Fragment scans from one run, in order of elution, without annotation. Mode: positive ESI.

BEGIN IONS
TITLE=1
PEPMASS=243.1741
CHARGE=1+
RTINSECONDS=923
42.9320 9
57.0090 100
58.0601 33
71.0411 47
72.0780 20
95.0850 2
102.0731 8
109.1340 3
113.0010 3
123.1580 4
145.0290 3
159.0280 5
169.0510 4
173.0930 3
183.0970 3
187.1660 5
201.1580 4
225.1900 5
END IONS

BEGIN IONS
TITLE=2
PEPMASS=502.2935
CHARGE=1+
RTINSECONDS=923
57.0011 6
87.0551 8
121.1360 43
133.1691 97
147.0941 11
149.1490 5
163.1270 6
165.1171 63
177.1400 31
209.1040 30
247.2090 34
271.1761 11
291.2260 76
315.1590 9
335.2971 9
359.2290 100
361.2971 12
485.4290 41
END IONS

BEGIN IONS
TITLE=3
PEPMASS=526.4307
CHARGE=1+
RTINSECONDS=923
56.9421 26
71.0551 38
85.0900 26
86.9501 7
89.1060 87
100.1251 10
103.0171 6
133.0441 100
177.1181 31
221.1510 6
242.2860 13
283.2220 9
327.2581 36
375.7111 6
385.3370 21
476.3580 8
509.4430 52
526.4360 67
END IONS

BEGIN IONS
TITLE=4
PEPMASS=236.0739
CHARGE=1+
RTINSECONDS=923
55.9950 12
56.9591 65
57.9430 16
58.9240 15
77.0510 12
91.9830 12
95.0791 55
104.9480 15
105.9620 8
138.0581 7
140.9970 43
162.1741 9
171.0600 8
179.0461 14
180.0760 46
191.8931 8
218.0350 12
218.9940 100
END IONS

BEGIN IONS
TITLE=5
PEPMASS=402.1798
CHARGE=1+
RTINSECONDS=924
88.9591 13
99.0181 100
100.0431 35
121.0400 30
148.9671 13
165.0201 12
167.0170 10
221.0251 10
222.1040 20
225.0760 27
225.9730 37
238.9460 15
240.0240 25
284.2111 13
295.1340 11
296.1240 28
300.0300 13
314.0091 14
END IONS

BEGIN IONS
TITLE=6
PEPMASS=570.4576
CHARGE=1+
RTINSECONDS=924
71.0020 17
72.0461 4
86.0200 10
88.9680 26
90.0001 5
104.0461 29
105.1310 6
125.0741 3
133.0730 31
134.0570 7
177.0960 12
178.1230 3
184.0450 100
185.1440 21
371.2281 5
372.2680 3
553.3640 15
554.4050 11
END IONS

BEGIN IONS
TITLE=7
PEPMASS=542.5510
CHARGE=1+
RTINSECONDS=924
86.1220 7
104.1141 64
146.9751 9
242.2941 5
337.3311 4
439.2730 1
482.7350 1
483.2621 100
END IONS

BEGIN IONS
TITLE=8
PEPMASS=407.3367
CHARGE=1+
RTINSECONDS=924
57.0051 99
69.0990 17
71.0260 92
83.0520 25
85.1180 81
88.9730 100
95.0480 14
109.0910 19
120.9920 14
133.0690 73
137.0700 14
149.0350 51
150.9640 18
177.1931 17
195.1050 14
347.2880 24
351.2210 17
389.2920 28
END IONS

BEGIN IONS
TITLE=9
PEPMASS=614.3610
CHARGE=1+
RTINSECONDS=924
69.0390 4
71.0331 38
83.0700 9
85.0521 34
86.9630 8
89.0561 92
111.1161 4
133.0630 100
142.0121 31
177.1250 34
221.0870 7
242.2410 14
283.0820 4
315.2850 8
415.2810 13
417.2220 5
473.3060 5
597.4451 24
END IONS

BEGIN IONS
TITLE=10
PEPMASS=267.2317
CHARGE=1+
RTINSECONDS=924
54.9520 30
57.0210 100
69.0940 43
83.0471 56
85.0000 32
95.0800 84
97.0360 42
98.9760 31
109.1380 62
111.0570 33
123.0940 39
137.0361 28
192.9820 36
197.1450 28
211.0430 88
221.1460 30
225.1290 50
249.0320 58
END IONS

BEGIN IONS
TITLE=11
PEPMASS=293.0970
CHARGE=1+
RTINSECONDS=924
56.9580 10
58.9381 7
68.9741 6
70.9711 7
81.0230 15
83.0270 7
95.0530 11
101.0020 35
109.1310 15
121.0361 7
123.0061 100
149.0770 22
177.1190 7
197.0461 12
201.1770 7
237.0260 6
257.1801 14
275.2251 10
END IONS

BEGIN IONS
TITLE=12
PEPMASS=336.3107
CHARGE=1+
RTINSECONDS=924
57.0070 55
69.0210 10
71.0581 47
80.9710 12
82.9900 11
85.0740 30
89.0301 89
95.0431 9
97.1011 9
107.0681 10
109.0591 14
111.0751 10
132.9991 17
151.0051 100
161.0831 8
280.1620 16
318.2000 9
319.3100 9
END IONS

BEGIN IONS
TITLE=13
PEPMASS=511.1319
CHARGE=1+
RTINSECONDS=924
104.0270 16
133.0680 15
184.0521 17
281.1040 36
305.1920 9
311.0930 9
339.1570 58
355.1090 11
356.7440 30
357.1600 10
379.2310 10
384.4390 20
384.9380 100
421.1730 11
426.7310 47
457.5170 10
465.1150 21
493.3170 20
END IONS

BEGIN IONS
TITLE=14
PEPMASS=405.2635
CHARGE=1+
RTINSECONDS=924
56.9831 45
70.9550 52
72.0850 16
85.0240 31
95.0750 23
113.0490 100
123.1310 13
127.1560 21
128.0200 19
135.1270 15
148.9601 58
149.9591 26
227.0830 16
228.0380 13
242.9950 15
299.0940 23
350.2971 17
388.3720 13
END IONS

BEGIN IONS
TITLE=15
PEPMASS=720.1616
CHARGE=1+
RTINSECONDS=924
72.8800 6
85.0400 8
87.0760 7
107.0560 7
113.1000 6
149.1210 12
153.0750 10
169.9571 8
181.0770 9
184.0150 79
196.1630 77
198.2060 73
224.0941 100
242.1561 6
375.4241 6
461.1121 11
609.8591 8
660.1360 9
END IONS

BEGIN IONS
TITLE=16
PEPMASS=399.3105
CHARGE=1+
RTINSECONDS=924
54.9841 27
56.9541 90
71.0360 64
81.0850 29
83.0070 54
85.0870 48
111.0780 55
119.0730 41
121.0040 41
123.0580 44
129.0390 52
143.0150 33
174.9950 30
199.0390 100
213.0661 34
296.2320 47
339.2500 48
381.2950 28
END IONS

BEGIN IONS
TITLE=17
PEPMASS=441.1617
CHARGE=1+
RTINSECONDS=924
57.0221 17
71.1031 44
89.0070 100
93.0741 5
99.0351 12
121.0591 93
133.0450 71
147.0750 14
149.0320 5
165.0110 73
177.0910 10
209.0410 28
227.1360 7
247.1900 37
271.1700 6
291.2380 32
315.1950 42
352.1451 5
END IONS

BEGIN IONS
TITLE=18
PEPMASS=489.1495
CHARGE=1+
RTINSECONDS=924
95.1261 5
105.0350 100
119.0730 2
122.9700 61
377.0960 4
393.1680 13
411.1530 72
471.2661 2
END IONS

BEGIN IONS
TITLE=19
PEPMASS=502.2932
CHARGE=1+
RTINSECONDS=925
71.0881 27
85.1050 17
89.1201 100
121.0731 39
133.0661 90
134.0560 24
165.0640 54
166.0341 27
177.1190 26
209.1250 20
247.2440 17
248.2010 22
291.1690 28
292.1551 62
359.1840 36
360.2240 73
362.2791 17
486.3770 44
END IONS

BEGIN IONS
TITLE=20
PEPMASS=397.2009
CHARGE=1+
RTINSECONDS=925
85.1141 33
89.0471 71
93.0581 6
95.0760 5
119.1261 12
121.0971 100
133.0161 36
147.0820 10
165.0970 70
177.1100 7
183.1660 6
209.1790 17
227.0891 5
247.1440 10
271.1411 44
291.1560 10
325.1931 9
341.2610 4
END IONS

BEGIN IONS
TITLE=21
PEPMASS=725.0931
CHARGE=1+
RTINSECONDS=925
91.0600 8
121.0560 20
123.1360 10
146.9460 23
149.0250 10
165.1190 11
166.9391 74
184.0670 31
185.0800 9
186.9861 100
216.1521 15
284.0150 7
285.1860 6
476.2530 11
517.3850 12
517.8010 7
574.5270 7
618.0811 15
END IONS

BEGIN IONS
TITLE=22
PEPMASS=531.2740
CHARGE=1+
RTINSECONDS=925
83.0420 3
89.1090 3
90.9990 2
103.0181 3
104.1111 7
111.0580 6
119.1121 100
121.0470 2
133.0830 15
135.0780 2
184.1010 5
223.1640 52
234.9480 4
360.1400 3
390.2231 4
397.1811 3
472.2570 7
513.3381 3
END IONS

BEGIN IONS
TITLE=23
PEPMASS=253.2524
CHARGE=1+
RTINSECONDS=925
54.9600 26
56.9740 100
66.9850 35
69.0821 48
71.0831 51
81.0921 66
83.0150 33
95.1011 65
97.0830 30
98.9850 38
109.1281 42
123.1001 28
140.9610 34
155.1180 36
169.1830 21
197.0531 51
211.0170 32
225.1140 38
END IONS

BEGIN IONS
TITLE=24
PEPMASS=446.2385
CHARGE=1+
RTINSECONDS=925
72.9340 22
74.0880 10
90.9670 21
99.0581 78
119.1270 17
148.9670 25
150.0910 10
167.0260 20
184.2150 9
203.0491 24
204.0820 24
205.1220 13
225.0490 9
285.0670 10
342.0601 23
358.9670 32
359.9211 100
430.0860 9
END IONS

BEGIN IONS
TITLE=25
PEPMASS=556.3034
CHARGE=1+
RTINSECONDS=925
71.0930 2
85.0640 3
87.0541 4
89.0760 89
119.0960 1
131.0511 2
133.0410 100
177.0750 32
195.1160 1
221.0681 6
239.1310 3
242.2921 1
265.1860 2
283.1570 7
327.2810 8
371.1880 60
415.2780 17
539.3940 1
END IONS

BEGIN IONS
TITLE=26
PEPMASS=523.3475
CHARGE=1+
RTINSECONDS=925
59.9490 2
86.0920 5
87.0291 2
104.0711 74
105.0650 28
106.1131 10
124.9781 2
167.9410 4
184.0231 100
185.0150 32
186.0700 41
187.1490 7
461.0520 2
461.7730 3
462.1880 30
463.3961 3
469.4450 2
505.3521 27
END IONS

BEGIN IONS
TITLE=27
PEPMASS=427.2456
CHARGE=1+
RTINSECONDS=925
56.9971 10
60.0720 5
69.0830 2
71.0400 16
81.1170 3
85.0240 34
86.0250 6
95.0640 2
97.1100 3
111.1411 2
121.1411 12
139.1600 30
149.0960 3
157.1261 3
167.0430 3
185.1380 29
203.1380 100
368.3210 3
END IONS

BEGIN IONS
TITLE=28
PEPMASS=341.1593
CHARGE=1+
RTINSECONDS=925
54.9870 17
56.9540 12
69.0281 12
71.0470 8
72.9970 98
81.0100 9
83.0140 11
85.0660 16
91.0380 97
95.0030 8
97.1330 10
99.1070 100
123.0930 9
229.1141 8
285.1630 8
305.1841 8
323.2430 20
324.9670 33
END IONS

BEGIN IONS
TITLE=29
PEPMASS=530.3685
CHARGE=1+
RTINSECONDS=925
71.0711 13
72.9911 22
89.0291 29
103.0640 19
104.1330 96
105.0690 17
121.0940 18
133.0820 32
147.0440 13
165.1030 22
184.0531 84
185.0640 24
291.2371 23
359.2350 37
471.3030 67
485.3830 14
512.4650 23
530.3691 100
END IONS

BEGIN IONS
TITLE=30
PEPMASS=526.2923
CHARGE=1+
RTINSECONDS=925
56.9701 29
70.9850 35
83.0790 8
85.0751 38
89.1050 96
100.1290 10
104.0570 11
133.0850 100
177.1190 37
184.1380 12
221.0321 8
239.0100 9
271.2121 7
327.2300 34
375.7211 11
385.2220 19
473.3460 8
509.5150 47
END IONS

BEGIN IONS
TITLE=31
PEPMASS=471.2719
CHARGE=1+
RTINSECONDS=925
80.9391 4
94.9690 4
102.1270 4
105.0191 100
119.0560 4
123.0260 4
133.0541 6
146.9520 5
171.1111 4
195.1081 4
197.0641 10
315.1760 11
393.1500 69
399.2570 5
411.0661 3
415.2470 5
435.3140 3
453.3430 15
END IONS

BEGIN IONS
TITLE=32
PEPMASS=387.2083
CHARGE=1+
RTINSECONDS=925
67.0150 6
73.0090 7
80.9910 6
90.9870 9
93.0991 8
148.9390 9
167.0020 6
221.1480 9
223.0520 12
224.9980 17
226.0180 10
227.0461 31
239.1300 9
241.0260 19
275.1020 24
301.1160 7
331.1151 100
369.1731 5
END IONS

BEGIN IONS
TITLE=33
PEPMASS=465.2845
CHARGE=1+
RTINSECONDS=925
61.9910 8
71.0540 9
84.9780 9
89.0871 11
133.0590 11
137.1230 8
149.0500 10
151.0220 9
167.0550 10
184.0440 17
195.0670 36
308.3490 15
325.2340 12
361.9781 8
364.2820 29
365.3430 100
432.1201 10
447.2280 12
END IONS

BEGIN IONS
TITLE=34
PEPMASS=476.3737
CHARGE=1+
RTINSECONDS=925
73.0231 13
84.9731 19
91.0961 9
149.0081 56
159.0320 11
166.9960 48
221.0820 83
225.0320 84
227.0050 14
239.0370 100
280.9661 19
285.0240 7
295.1700 76
299.0310 81
313.0450 18
355.1880 8
369.1471 71
381.3860 13
END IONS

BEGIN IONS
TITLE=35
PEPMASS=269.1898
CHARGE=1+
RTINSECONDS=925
57.0310 15
69.0281 12
71.0940 7
81.0631 12
83.0711 9
85.0720 5
95.0991 9
98.9810 100
107.0690 5
109.1090 11
121.1110 4
123.0960 7
135.1470 5
199.1300 4
209.0901 5
213.1040 13
227.1750 4
251.1340 4
END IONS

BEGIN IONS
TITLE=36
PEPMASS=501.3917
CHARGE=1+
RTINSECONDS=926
74.0401 3
96.9761 12
120.9740 3
230.0000 3
243.1550 11
257.0360 3
299.0490 5
313.1230 2
338.2320 5
343.1830 23
359.1860 10
378.1850 3
387.2130 5
440.1780 22
455.2701 7
457.2910 12
458.3070 100
483.4220 3
END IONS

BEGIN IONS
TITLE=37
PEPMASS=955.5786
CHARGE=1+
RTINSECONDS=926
104.0610 2
137.0940 3
215.9020 5
263.2750 3
306.3040 10
337.3030 100
337.8570 3
417.0940 3
460.0800 10
460.4840 10
460.9230 5
461.2561 4
477.9880 5
478.3160 24
523.0640 3
702.1041 3
749.4680 7
916.5461 3
END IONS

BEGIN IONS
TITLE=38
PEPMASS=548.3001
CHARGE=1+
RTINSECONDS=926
86.0641 2
89.0441 4
104.0850 2
119.1090 47
120.0311 4
133.0520 10
133.9731 3
184.0390 100
185.0421 16
186.1290 10
223.2190 2
248.2011 2
291.2350 2
404.1530 2
405.4000 2
505.2460 2
530.3080 2
531.3680 7
END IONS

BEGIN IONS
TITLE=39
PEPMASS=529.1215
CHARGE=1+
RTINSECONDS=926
62.0071 4
69.0710 2
71.0090 3
86.0660 6
89.0711 9
104.0841 76
105.0500 2
111.0840 2
121.0481 4
133.0790 8
165.0650 5
184.0201 100
247.2860 3
258.0070 2
291.2430 6
346.2891 4
388.2940 24
511.4011 20
END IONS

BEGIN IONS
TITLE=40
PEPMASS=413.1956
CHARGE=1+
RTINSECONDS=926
56.9461 4
69.0220 10
81.0790 8
82.9590 12
95.0320 5
99.0500 4
107.1270 4
110.9861 16
119.1380 12
123.0730 3
129.0800 21
133.0430 100
135.0901 9
151.0201 4
177.0620 5
279.1371 13
301.0770 4
395.3720 7
END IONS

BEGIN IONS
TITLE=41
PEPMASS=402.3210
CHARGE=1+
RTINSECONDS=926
54.9020 4
73.0841 9
90.9781 8
99.1010 100
109.0290 8
111.0590 3
127.1070 25
149.0090 14
167.0331 17
221.0710 33
224.9960 84
226.9910 12
239.1350 49
281.0950 4
283.2550 16
295.1440 50
298.9720 26
313.1000 20
END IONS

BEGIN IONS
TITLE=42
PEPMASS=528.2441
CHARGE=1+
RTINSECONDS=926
61.9811 15
66.9660 5
68.9951 7
81.0741 5
83.0470 7
93.1161 7
95.0981 7
97.1040 5
104.0710 7
105.1210 5
119.1210 5
121.0950 4
184.0810 11
195.1870 4
313.2950 5
356.2570 15
387.3101 100
510.3361 5
END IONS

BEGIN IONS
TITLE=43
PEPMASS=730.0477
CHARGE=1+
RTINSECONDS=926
159.0111 24
166.9520 25
168.9540 24
184.0730 35
224.1700 29
242.2651 63
295.7120 23
309.8070 29
382.6670 35
385.7050 30
398.7191 43
414.9481 21
453.2740 73
455.4341 21
461.0031 100
537.9741 24
694.1501 29
712.6011 41
END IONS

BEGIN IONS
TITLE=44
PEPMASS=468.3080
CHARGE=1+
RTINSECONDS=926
57.0090 34
58.9350 6
70.9751 41
83.1071 13
85.0630 41
86.0940 4
89.1040 100
133.0621 77
142.0590 4
177.1501 32
184.0910 58
195.0950 19
199.0121 4
239.0761 8
257.2610 9
283.1281 49
450.4420 5
451.3360 17
END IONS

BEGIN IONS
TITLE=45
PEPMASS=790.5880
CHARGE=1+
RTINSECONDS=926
85.0570 28
86.8850 14
89.0530 89
99.1070 9
117.1401 13
133.1261 100
176.9431 22
184.0740 37
201.0930 9
221.0060 12
242.2270 14
257.1350 8
264.9860 8
267.2131 11
604.9310 12
720.4480 8
745.2630 8
773.6450 8
END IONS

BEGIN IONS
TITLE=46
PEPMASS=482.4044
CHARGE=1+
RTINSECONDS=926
89.0550 16
102.0770 19
104.0370 63
105.0680 21
123.1131 20
133.1181 13
146.9250 45
184.1110 100
184.9720 21
202.0660 25
216.1630 22
284.1390 13
284.7960 44
334.7541 24
337.2640 30
391.7101 12
412.2780 22
465.2520 25
END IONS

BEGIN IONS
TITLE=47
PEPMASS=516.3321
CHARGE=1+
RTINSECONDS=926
71.0551 3
85.0980 7
86.0520 9
103.0930 3
104.1111 100
105.0900 18
119.1310 14
121.1170 3
133.0200 5
147.0530 5
184.0720 89
184.9491 28
291.1940 5
333.2630 6
456.9410 4
457.3010 35
473.2000 12
498.3630 23
END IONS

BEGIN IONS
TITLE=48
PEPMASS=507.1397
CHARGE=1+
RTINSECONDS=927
59.9380 2
71.0351 2
86.0551 6
89.0340 3
104.0701 72
105.1230 21
123.0061 16
124.0181 8
125.0740 2
133.1180 3
146.9471 3
184.1210 100
185.0551 29
326.2990 4
382.8450 2
413.1841 4
432.3570 2
491.3760 25
END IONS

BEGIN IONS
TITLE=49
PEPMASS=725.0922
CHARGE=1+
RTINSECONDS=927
104.0730 16
123.1570 40
146.9620 26
149.0401 21
166.9540 65
167.9851 22
184.1100 66
185.0320 23
186.9850 100
187.8821 38
202.0681 49
284.1631 16
326.3500 16
335.3810 17
366.2880 16
517.9540 15
534.2941 23
575.1310 22
END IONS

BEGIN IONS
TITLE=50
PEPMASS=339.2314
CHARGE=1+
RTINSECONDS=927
54.9990 11
56.9271 24
66.9930 13
69.0260 24
81.0021 21
83.1131 21
85.0580 9
95.0721 22
96.9560 18
109.1020 13
111.0180 11
121.0551 17
135.0260 13
149.1540 9
175.0870 10
227.1550 10
283.2201 100
321.2241 27
END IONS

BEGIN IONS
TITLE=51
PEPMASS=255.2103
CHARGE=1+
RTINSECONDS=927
54.9330 21
57.0101 60
69.0330 37
71.1001 16
81.0670 20
83.0720 24
95.0810 22
97.1200 18
109.1290 22
143.0750 23
157.1121 28
171.0000 22
172.9971 28
185.0611 18
195.0491 21
199.1260 100
213.0840 21
237.2490 17
END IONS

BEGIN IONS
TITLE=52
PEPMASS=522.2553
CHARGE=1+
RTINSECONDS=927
60.0360 2
87.0660 2
103.9101 1
106.1470 7
123.0810 1
125.0780 2
167.9341 5
184.0450 100
185.0531 36
186.0630 23
216.1001 1
258.0340 2
339.3200 2
392.0050 1
445.1891 2
461.1700 33
504.3670 23
END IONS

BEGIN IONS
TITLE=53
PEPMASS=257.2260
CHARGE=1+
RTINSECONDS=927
57.0140 89
69.0730 52
71.0481 32
95.0960 60
105.0630 30
108.1070 56
109.0491 38
119.0820 39
121.0800 31
136.0100 36
145.0650 32
147.1420 43
159.0860 51
173.1020 65
183.0651 40
187.1520 38
201.1450 100
239.1800 38
END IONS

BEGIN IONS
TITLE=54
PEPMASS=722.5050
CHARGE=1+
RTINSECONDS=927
71.0310 6
85.0920 7
86.1110 6
87.0041 9
88.9900 37
133.1381 24
146.9820 7
165.0390 10
176.9690 7
184.0571 83
193.2030 7
208.1210 7
247.2481 27
291.1230 17
591.3231 6
646.3091 10
704.4750 11
722.5040 100
END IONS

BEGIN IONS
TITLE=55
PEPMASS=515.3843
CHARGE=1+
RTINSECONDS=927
59.9891 2
104.1141 83
184.0251 100
258.1400 3
332.2870 3
438.2860 2
497.4330 20
END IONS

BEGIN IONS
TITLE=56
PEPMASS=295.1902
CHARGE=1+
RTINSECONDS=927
57.0381 8
69.0790 4
72.9471 22
81.0300 3
91.0760 21
95.1090 5
97.0981 2
109.0820 3
123.1070 3
133.1351 3
135.1000 3
137.0360 2
221.1230 3
225.0201 100
226.9971 16
229.0190 3
239.0280 3
277.1590 5
END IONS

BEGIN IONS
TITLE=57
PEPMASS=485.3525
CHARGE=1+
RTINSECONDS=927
57.0041 12
71.0620 29
85.0380 27
89.0540 100
102.1220 15
119.1340 14
121.0551 62
133.0791 82
134.9740 9
147.1870 14
165.0900 51
177.1080 16
184.1540 16
209.1310 23
247.2350 46
291.1890 41
315.1140 9
359.3200 10
END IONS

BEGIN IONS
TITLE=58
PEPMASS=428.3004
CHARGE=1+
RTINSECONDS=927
56.9421 14
60.0380 4
71.0061 20
71.9781 4
85.0370 22
86.0290 7
87.0330 4
97.0970 5
111.1271 3
122.1030 6
139.0800 32
140.0190 16
149.0150 4
157.1050 3
185.1270 28
186.0840 20
203.0681 100
204.0670 65
END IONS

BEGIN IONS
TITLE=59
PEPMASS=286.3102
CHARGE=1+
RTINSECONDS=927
57.0120 32
57.9560 65
62.0531 18
69.0180 13
71.0911 22
83.0670 16
85.0640 24
95.0281 18
97.1070 17
145.0571 12
152.9610 19
153.9560 16
171.0441 47
171.8831 39
200.9410 36
237.0990 15
268.2820 100
270.0760 13
END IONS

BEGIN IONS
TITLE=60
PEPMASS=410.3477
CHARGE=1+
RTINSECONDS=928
71.0930 32
88.9380 100
101.0301 16
105.0631 14
123.0260 29
133.0620 100
183.8860 15
194.9650 20
202.0911 16
228.9610 29
230.1250 31
239.1960 21
271.9930 24
338.2861 24
364.3911 17
392.1331 25
392.4670 44
393.1971 17
END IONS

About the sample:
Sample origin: Homo sapiens
Instrument: Orbitrap Eclipse
Method: MS/MS in quadrupole linear ion trap
Material: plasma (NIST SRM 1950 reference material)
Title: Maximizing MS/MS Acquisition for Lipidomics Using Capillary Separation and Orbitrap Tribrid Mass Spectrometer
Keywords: lipidomics, nanoLC, tribrid instrument
